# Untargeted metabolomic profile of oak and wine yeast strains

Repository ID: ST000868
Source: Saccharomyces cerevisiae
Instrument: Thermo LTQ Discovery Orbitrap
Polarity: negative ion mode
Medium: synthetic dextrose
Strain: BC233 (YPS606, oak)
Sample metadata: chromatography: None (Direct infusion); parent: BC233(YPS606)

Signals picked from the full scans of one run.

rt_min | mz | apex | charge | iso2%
0.04 | 72.939 | 5.7e4 | - | -
0.04 | 164.109 | 5.1e4 | - | -
0.04 | 72.947 | 3.0e4 | - | -
0.05 | 656.362 | 2.3e5 | - | -
0.05 | 656.477 | 4.6e5 | - | -
0.05 | 656.220 | 2.1e5 | - | -
0.05 | 164.134 | 7.0e4 | - | -
0.05 | 72.938 | 5.9e4 | - | -
0.05 | 164.047 | 5.2e4 | - | -
0.06 | 656.119 | 6.8e4 | - | -
0.06 | 699.429 | 4.1e4 | - | -
0.07 | 195.661 | 5.3e4 | - | -
0.08 | 656.692 | 5.6e5 | - | -
0.08 | 139.008 | 7.3e4 | - | -
0.08 | 164.233 | 5.3e4 | - | -
0.08 | 225.009 | 3.0e4 | - | -
0.09 | 657.055 | 4.0e5 | - | -
0.09 | 657.008 | 3.6e5 | - | -
0.09 | 238.892 | 3.0e5 | - | -
0.09 | 178.964 | 2.9e5 | - | -
0.09 | 277.025 | 2.8e5 | - | -
0.09 | 111.010 | 2.5e5 | - | -
0.09 | 118.943 | 2.1e5 | - | -
0.09 | 326.574 | 2.0e5 | - | -
0.09 | 379.071 | 1.8e5 | - | -
0.09 | 299.007 | 1.6e5 | - | -
0.09 | 359.121 | 1.1e5 | - | -
0.09 | 208.975 | 1.1e5 | - | -
0.09 | 238.985 | 1.1e5 | - | -
0.09 | 190.964 | 9.8e4 | - | -
0.09 | 173.105 | 9.1e4 | - | -
0.09 | 418.958 | 7.8e4 | - | -
0.09 | 164.262 | 7.5e4 | - | -
0.09 | 393.087 | 6.9e4 | - | -
0.09 | 73.014 | 6.7e4 | - | -
0.09 | 339.201 | 6.5e4 | - | -
0.09 | 178.974 | 6.2e4 | - | -
0.09 | 168.992 | 5.4e4 | - | -
0.09 | 358.843 | 4.5e4 | - | -
0.09 | 73.010 | 4.2e4 | - | -
